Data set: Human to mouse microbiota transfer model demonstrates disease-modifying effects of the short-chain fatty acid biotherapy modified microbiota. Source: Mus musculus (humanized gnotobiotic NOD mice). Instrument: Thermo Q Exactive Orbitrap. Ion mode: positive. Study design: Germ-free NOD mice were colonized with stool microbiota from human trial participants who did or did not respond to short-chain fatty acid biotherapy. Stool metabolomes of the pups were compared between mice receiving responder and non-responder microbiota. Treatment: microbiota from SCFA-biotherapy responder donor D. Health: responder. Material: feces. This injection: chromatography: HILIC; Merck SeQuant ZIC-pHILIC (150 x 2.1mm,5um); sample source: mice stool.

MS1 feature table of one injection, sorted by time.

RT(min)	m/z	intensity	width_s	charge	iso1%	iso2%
16.62	305.147	1.0e6	17	-	-	-
16.65	407.170	9.6e5	17	-	-	-
16.67	393.214	2.6e6	17	-	-	-
16.67	466.215	1.3e6	28	-	-	-
16.67	367.207	1.0e6	26	-	-	-
16.68	329.157	3.1e6	21	-	-	-
16.70	96.928	1.6e6	51	-	-	-
16.70	344.182	1.3e6	25	-	-	-
16.70	349.125	1.1e6	18	-	-	-
16.72	178.874	3.3e6	43	-	-	-
16.72	194.878	1.1e6	55	-	-	-
16.75	160.902	4.7e6	66	-	-	-
16.76	304.162	3.0e6	17	1	14	-
16.76	132.102	1.9e6	32	-	-	-
16.76	543.134	1.7e6	40	-	-	-
16.82	310.177	2.4e6	15	1	20	11
16.82	202.132	1.1e6	15	-	-	-
16.84	257.090	4.3e6	13	1	12	8
16.84	247.105	1.3e6	15	-	-	-
16.84	205.119	1.2e6	21	-	-	-
16.87	347.229	3.1e6	18	1	18	-
16.87	350.146	1.4e6	41	-	-	-
16.90	285.097	9.8e5	15	-	-	-
16.91	320.109	1.9e6	15	-	-	-
16.91	385.186	1.2e6	16	-	-	-
16.93	522.204	2.5e6	40	-	-	-
16.98	584.159	1.6e6	28	-	-	-
16.98	198.161	1.3e6	21	-	-	-
16.98	180.124	1.2e6	18	-	-	-
16.98	277.191	1.2e6	30	-	-	-
16.99	287.101	1.8e6	15	-	-	-
16.99	277.104	1.4e6	12	-	-	-
16.99	346.084	1.3e6	15	-	-	-
16.99	495.231	9.6e5	19	-	-	-
17.01	437.240	2.4e6	17	1	27	-
17.01	308.128	2.2e6	14	1	34	-
17.01	262.152	1.4e6	16	-	-	-
17.01	302.172	1.1e6	26	-	-	-
17.01	389.192	9.9e5	16	-	-	-
17.02	190.119	2.6e6	14	-	-	-
17.02	491.300	2.4e6	86	-	-	-
17.02	449.240	1.8e6	29	-	-	-
17.02	204.135	1.6e6	13	-	-	-
17.02	233.151	1.5e6	13	-	-	-
17.02	273.158	1.1e6	16	-	-	-
17.02	275.160	1.1e6	12	-	-	-
17.04	218.125	1.1e6	14	-	-	-
17.05	272.659	1.7e6	39	-	-	-
17.07	395.074	4.2e6	16	1	15	21
17.07	359.116	4.1e6	17	1	14	-
17.07	319.212	1.0e6	10	-	-	-
17.10	301.044	2.6e6	14	-	-	-
17.10	265.130	2.4e6	21	-	-	-
17.10	327.148	2.0e6	14	-	-	-
17.10	637.316	1.7e6	11	1	28	-
17.10	279.156	1.7e6	37	-	-	-
17.10	343.187	1.1e6	15	-	-	-
17.11	379.100	1.9e6	16	-	-	-
17.11	544.310	1.5e6	29	1	32	-
17.11	377.131	1.3e6	20	-	-	-
17.13	452.225	3.2e6	19	-	-	-
17.13	347.168	2.3e6	16	1	18	-
17.13	188.148	1.2e6	20	-	-	-
17.14	341.144	4.1e6	16	1	15	-
17.14	94.930	3.9e6	4	-	-	-
17.14	402.163	1.2e6	16	-	-	-
17.16	335.157	1.1e6	17	-	-	-
17.16	491.248	1.0e6	95	-	-	-
17.19	684.256	1.9e6	34	-	-	-
17.19	391.147	1.5e6	15	-	-	-
17.20	293.171	2.1e6	16	-	-	-
17.20	257.090	1.1e6	16	-	-	-
17.26	327.123	2.0e6	15	1	17	-
17.26	222.109	1.2e6	17	-	-	-
17.28	209.139	1.6e6	14	2	26	-
17.28	216.614	1.1e6	17	2	23	-
17.30	94.930	2.4e6	9	-	-	-
17.30	387.162	1.7e6	22	-	-	-
17.31	146.154	3.1e6	23	-	-	-
17.31	255.171	2.3e6	56	-	-	-
17.33	352.114	1.1e6	11	-	-	-
17.34	277.176	2.1e6	35	-	-	-
17.34	344.157	1.6e6	18	-	-	-
17.34	405.198	9.6e5	18	-	-	-
17.37	425.214	2.2e6	19	1	23	-
17.37	347.123	1.0e6	19	-	-	-
17.37	463.170	1.0e6	15	-	-	-
17.39	176.103	1.5e6	14	-	-	-
17.39	453.206	1.2e6	27	-	-	-
17.39	422.214	9.7e5	37	1	23	-
17.40	365.168	1.5e6	25	-	-	-
17.43	448.205	1.0e6	18	1	29	-
17.47	329.157	4.2e6	16	1	15	11
17.47	400.208	3.4e6	15	1	25	-
17.47	422.171	3.2e6	28	-	-	-
17.47	162.077	2.4e6	68	-	-	-
17.50	383.124	2.7e6	17	1	19	13
17.50	301.117	1.4e6	26	-	-	-
17.59	481.215	3.2e6	31	1	29	-
17.59	390.199	1.9e6	21	-	-	-
